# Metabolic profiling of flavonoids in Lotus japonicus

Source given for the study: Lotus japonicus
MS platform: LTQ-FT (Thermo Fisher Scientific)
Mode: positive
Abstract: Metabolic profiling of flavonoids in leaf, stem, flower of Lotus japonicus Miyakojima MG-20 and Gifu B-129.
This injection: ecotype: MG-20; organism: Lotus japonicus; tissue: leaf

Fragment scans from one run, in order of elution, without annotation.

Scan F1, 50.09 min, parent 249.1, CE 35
-----
mz:101.0 ab:7
mz:114.9 ab:31
mz:116.1 ab:2
mz:117.0 ab:12
mz:132.9 ab:1
mz:173.0 ab:100
mz:174.0 ab:7
mz:175.0 ab:8
mz:207.1 ab:1
mz:231.0 ab:6
-----

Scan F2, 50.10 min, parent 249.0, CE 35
-----
mz:101.1 ab:5
mz:114.9 ab:34
mz:117.0 ab:15
mz:133.0 ab:2
mz:135.1 ab:1
mz:173.0 ab:100
mz:174.1 ab:5
mz:175.1 ab:8
mz:207.0 ab:1
mz:231.2 ab:5
-----

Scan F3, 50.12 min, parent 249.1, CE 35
-----
mz:97.1 ab:1
mz:101.0 ab:5
mz:114.9 ab:29
mz:116.1 ab:2
mz:117.1 ab:15
mz:133.0 ab:2
mz:173.0 ab:100
mz:174.1 ab:5
mz:175.1 ab:7
mz:191.1 ab:1
mz:207.1 ab:2
mz:231.1 ab:6
-----

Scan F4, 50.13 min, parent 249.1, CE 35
-----
mz:101.0 ab:5
mz:114.9 ab:31
mz:116.4 ab:1
mz:117.1 ab:10
mz:133.0 ab:1
mz:173.0 ab:100
mz:174.3 ab:4
mz:175.1 ab:5
mz:207.0 ab:3
mz:230.6 ab:2
mz:231.2 ab:5
-----

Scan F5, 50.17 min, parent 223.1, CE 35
-----
mz:207.0 ab:100
mz:208.0 ab:20
mz:209.0 ab:8
mz:210.0 ab:2
-----

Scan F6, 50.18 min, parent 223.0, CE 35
-----
mz:207.0 ab:100
mz:208.0 ab:22
mz:209.0 ab:9
mz:210.0 ab:2
-----

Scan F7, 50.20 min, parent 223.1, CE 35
-----
mz:207.0 ab:100
mz:208.0 ab:18
mz:209.0 ab:8
mz:210.0 ab:2
-----

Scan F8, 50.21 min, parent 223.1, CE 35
-----
mz:207.0 ab:100
mz:208.0 ab:25
mz:209.1 ab:9
mz:210.1 ab:2
-----

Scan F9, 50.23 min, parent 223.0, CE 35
-----
mz:207.0 ab:100
mz:208.1 ab:20
mz:209.0 ab:7
mz:210.2 ab:3
-----

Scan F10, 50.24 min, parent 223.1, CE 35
-----
mz:207.0 ab:100
mz:208.0 ab:20
mz:209.0 ab:9
mz:210.0 ab:2
-----

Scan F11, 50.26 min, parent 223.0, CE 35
-----
mz:207.0 ab:100
mz:208.0 ab:22
mz:209.0 ab:10
mz:210.1 ab:2
-----

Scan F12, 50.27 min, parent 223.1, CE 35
-----
mz:207.0 ab:100
mz:208.0 ab:19
mz:209.0 ab:9
mz:210.0 ab:2
-----

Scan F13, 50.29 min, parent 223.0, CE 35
-----
mz:207.0 ab:100
mz:208.0 ab:21
mz:209.0 ab:10
mz:210.1 ab:2
-----

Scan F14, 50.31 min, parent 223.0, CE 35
-----
mz:207.1 ab:100
mz:208.0 ab:22
mz:209.0 ab:9
mz:210.1 ab:1
-----

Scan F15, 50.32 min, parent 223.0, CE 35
-----
mz:207.0 ab:100
mz:208.0 ab:19
mz:209.0 ab:10
mz:210.0 ab:2
-----

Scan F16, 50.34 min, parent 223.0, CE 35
-----
mz:207.1 ab:100
mz:208.1 ab:19
mz:209.0 ab:10
mz:210.0 ab:2
-----

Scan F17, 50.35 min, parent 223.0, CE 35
-----
mz:207.1 ab:100
mz:208.1 ab:21
mz:209.0 ab:9
mz:210.0 ab:2
-----

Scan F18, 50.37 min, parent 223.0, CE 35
-----
mz:207.1 ab:100
mz:208.1 ab:20
mz:209.0 ab:9
mz:210.1 ab:1
-----

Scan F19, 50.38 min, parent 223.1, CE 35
-----
mz:207.0 ab:100
mz:208.0 ab:24
mz:209.0 ab:8
mz:210.0 ab:2
-----

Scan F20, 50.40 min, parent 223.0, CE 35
-----
mz:207.0 ab:100
mz:208.0 ab:20
mz:209.0 ab:10
mz:210.1 ab:2
-----

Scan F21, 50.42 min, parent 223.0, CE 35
-----
mz:207.1 ab:100
mz:208.1 ab:20
mz:209.0 ab:8
mz:210.1 ab:2
-----

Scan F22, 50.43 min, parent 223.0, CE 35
-----
mz:207.1 ab:100
mz:208.1 ab:20
mz:209.1 ab:9
mz:210.0 ab:1
-----

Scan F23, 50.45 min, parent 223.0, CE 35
-----
mz:207.0 ab:100
mz:208.0 ab:20
mz:209.0 ab:9
mz:210.1 ab:2
-----

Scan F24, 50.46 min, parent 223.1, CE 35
-----
mz:207.0 ab:100
mz:208.0 ab:22
mz:209.0 ab:9
mz:210.1 ab:2
-----

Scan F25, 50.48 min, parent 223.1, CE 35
-----
mz:207.1 ab:100
mz:208.1 ab:22
mz:209.0 ab:8
mz:210.1 ab:2
-----

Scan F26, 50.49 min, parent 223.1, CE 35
-----
mz:207.1 ab:100
mz:208.1 ab:18
mz:209.0 ab:9
mz:210.1 ab:2
-----

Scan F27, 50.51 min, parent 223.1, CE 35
-----
mz:207.1 ab:100
mz:208.1 ab:20
mz:209.0 ab:8
mz:210.0 ab:2
-----

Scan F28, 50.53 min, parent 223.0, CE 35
-----
mz:207.0 ab:100
mz:208.1 ab:22
mz:209.1 ab:8
mz:210.0 ab:1
-----

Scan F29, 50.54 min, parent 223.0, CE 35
-----
mz:207.0 ab:100
mz:208.1 ab:20
mz:209.0 ab:9
mz:210.1 ab:2
-----

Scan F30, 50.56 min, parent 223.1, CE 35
-----
mz:207.1 ab:100
mz:208.1 ab:15
mz:209.2 ab:11
mz:210.1 ab:2
-----

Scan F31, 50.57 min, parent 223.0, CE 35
-----
mz:207.0 ab:100
mz:208.0 ab:20
mz:209.0 ab:9
mz:210.1 ab:2
-----

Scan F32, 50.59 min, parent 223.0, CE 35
-----
mz:207.0 ab:100
mz:208.0 ab:19
mz:209.0 ab:10
mz:210.1 ab:2
-----

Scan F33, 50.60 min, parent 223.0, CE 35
-----
mz:207.1 ab:100
mz:208.1 ab:22
mz:209.0 ab:9
mz:210.0 ab:2
-----

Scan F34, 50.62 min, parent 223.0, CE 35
-----
mz:207.1 ab:100
mz:208.1 ab:20
mz:209.0 ab:9
mz:210.0 ab:2
-----

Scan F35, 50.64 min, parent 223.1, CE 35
-----
mz:207.1 ab:100
mz:208.1 ab:21
mz:209.0 ab:8
mz:210.1 ab:2
-----

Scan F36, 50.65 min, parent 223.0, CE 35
-----
mz:207.0 ab:100
mz:208.0 ab:20
mz:209.0 ab:9
mz:210.0 ab:2
-----

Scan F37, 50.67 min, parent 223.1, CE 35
-----
mz:207.0 ab:100
mz:208.0 ab:21
mz:209.0 ab:9
mz:210.1 ab:2
-----

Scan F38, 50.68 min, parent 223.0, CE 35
-----
mz:207.1 ab:100
mz:208.1 ab:22
mz:209.0 ab:8
mz:210.1 ab:2
-----

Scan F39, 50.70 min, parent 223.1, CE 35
-----
mz:207.0 ab:100
mz:208.0 ab:20
mz:209.0 ab:9
mz:210.1 ab:2
-----

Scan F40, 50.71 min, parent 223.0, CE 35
-----
mz:207.1 ab:100
mz:208.1 ab:19
mz:209.1 ab:7
mz:210.1 ab:2
-----

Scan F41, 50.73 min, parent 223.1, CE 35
-----
mz:207.1 ab:100
mz:208.1 ab:20
mz:209.0 ab:9
mz:210.1 ab:2
-----

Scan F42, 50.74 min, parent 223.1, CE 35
-----
mz:207.0 ab:100
mz:208.1 ab:21
mz:209.0 ab:10
mz:210.0 ab:2
-----

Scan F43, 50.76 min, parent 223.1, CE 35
-----
mz:207.0 ab:100
mz:208.0 ab:20
mz:209.0 ab:10
mz:210.1 ab:2
-----

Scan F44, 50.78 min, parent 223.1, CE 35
-----
mz:207.0 ab:100
mz:208.1 ab:19
mz:209.0 ab:8
mz:210.1 ab:2
-----

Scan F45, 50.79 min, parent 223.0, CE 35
-----
mz:207.0 ab:100
mz:208.0 ab:20
mz:209.0 ab:8
mz:210.1 ab:2
-----

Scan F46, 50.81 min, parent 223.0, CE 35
-----
mz:207.0 ab:100
mz:208.0 ab:20
mz:209.0 ab:9
mz:210.0 ab:1
-----

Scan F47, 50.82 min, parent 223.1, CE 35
-----
mz:207.1 ab:100
mz:208.1 ab:21
mz:209.1 ab:9
mz:210.0 ab:2
-----

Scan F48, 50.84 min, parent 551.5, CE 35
-----
mz:183.2 ab:5
mz:210.1 ab:9
mz:211.2 ab:5
mz:243.2 ab:10
mz:309.4 ab:3
mz:324.2 ab:100
mz:325.4 ab:18
mz:347.4 ab:3
mz:381.7 ab:3
mz:437.4 ab:4
mz:438.2 ab:20
mz:439.0 ab:9
mz:446.8 ab:4
mz:495.1 ab:28
mz:498.1 ab:4
mz:532.8 ab:4
mz:541.7 ab:4
mz:542.5 ab:6
-----

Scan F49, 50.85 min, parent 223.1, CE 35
-----
mz:207.1 ab:100
mz:208.1 ab:21
mz:209.1 ab:8
mz:210.1 ab:1
-----

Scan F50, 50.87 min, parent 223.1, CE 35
-----
mz:207.1 ab:100
mz:208.1 ab:21
mz:209.1 ab:8
mz:210.2 ab:2
-----

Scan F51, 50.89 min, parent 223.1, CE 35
-----
mz:207.0 ab:100
mz:208.1 ab:21
mz:209.0 ab:8
mz:210.0 ab:2
-----

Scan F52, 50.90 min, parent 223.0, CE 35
-----
mz:207.1 ab:100
mz:208.1 ab:20
mz:209.1 ab:9
mz:210.0 ab:2
-----

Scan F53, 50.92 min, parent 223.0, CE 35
-----
mz:207.1 ab:100
mz:208.1 ab:20
mz:209.1 ab:8
mz:210.0 ab:2
-----

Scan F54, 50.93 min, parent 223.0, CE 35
-----
mz:207.0 ab:100
mz:208.0 ab:20
mz:209.0 ab:9
mz:210.1 ab:2
-----

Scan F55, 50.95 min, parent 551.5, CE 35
-----
mz:183.0 ab:3
mz:185.2 ab:2
mz:210.3 ab:6
mz:211.2 ab:6
mz:243.1 ab:4
mz:324.2 ab:100
mz:325.3 ab:13
mz:389.8 ab:3
mz:412.3 ab:3
mz:437.3 ab:3
mz:438.3 ab:19
mz:446.4 ab:4
mz:485.5 ab:3
mz:494.9 ab:33
mz:500.0 ab:3
mz:536.0 ab:2
mz:542.1 ab:8
mz:542.9 ab:2
-----

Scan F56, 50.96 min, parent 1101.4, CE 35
-----
mz:339.3 ab:6
mz:485.2 ab:9
mz:486.3 ab:10
mz:504.2 ab:6
mz:607.3 ab:9
mz:632.4 ab:4
mz:647.3 ab:22
mz:648.4 ab:7
mz:665.3 ab:100
mz:666.3 ab:26
mz:745.4 ab:6
mz:834.3 ab:6
mz:859.4 ab:5
mz:892.2 ab:21
mz:1043.4 ab:42
mz:1044.5 ab:7
mz:1083.5 ab:24
mz:1084.6 ab:13
-----

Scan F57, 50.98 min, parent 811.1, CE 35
-----
mz:308.3 ab:4
mz:421.2 ab:2
mz:456.6 ab:2
mz:666.2 ab:7
mz:679.8 ab:23
mz:680.5 ab:25
mz:681.6 ab:4
mz:722.7 ab:10
mz:723.5 ab:2
mz:727.4 ab:2
mz:736.6 ab:100
mz:737.5 ab:17
mz:738.4 ab:2
mz:787.8 ab:9
mz:788.5 ab:10
mz:793.1 ab:6
mz:794.0 ab:6
mz:801.8 ab:4
-----

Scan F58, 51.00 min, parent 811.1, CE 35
-----
mz:308.2 ab:4
mz:666.0 ab:21
mz:667.1 ab:6
mz:679.9 ab:46
mz:680.6 ab:45
mz:681.5 ab:6
mz:722.7 ab:20
mz:723.6 ab:5
mz:727.7 ab:6
mz:736.4 ab:100
mz:737.0 ab:92
mz:738.1 ab:8
mz:788.1 ab:26
mz:789.1 ab:8
mz:792.7 ab:4
mz:793.5 ab:12
mz:794.5 ab:4
mz:801.8 ab:9
-----

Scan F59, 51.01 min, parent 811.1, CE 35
-----
mz:308.3 ab:2
mz:456.2 ab:3
mz:666.1 ab:14
mz:666.9 ab:2
mz:680.1 ab:50
mz:681.1 ab:12
mz:722.3 ab:5
mz:723.1 ab:7
mz:727.7 ab:6
mz:728.6 ab:2
mz:736.6 ab:100
mz:737.5 ab:25
mz:788.1 ab:17
mz:789.0 ab:4
mz:793.1 ab:7
mz:793.9 ab:3
mz:801.4 ab:2
mz:802.0 ab:5
-----

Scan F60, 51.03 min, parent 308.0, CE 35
-----
mz:174.9 ab:8
mz:180.1 ab:3
mz:202.0 ab:33
mz:202.9 ab:2
mz:208.1 ab:10
mz:209.1 ab:12
mz:210.1 ab:2
mz:216.0 ab:2
mz:223.0 ab:2
mz:237.9 ab:3
mz:244.0 ab:84
mz:245.1 ab:26
mz:246.3 ab:2
mz:265.9 ab:70
mz:267.0 ab:9
mz:280.0 ab:100
mz:281.0 ab:13
mz:282.0 ab:2
-----
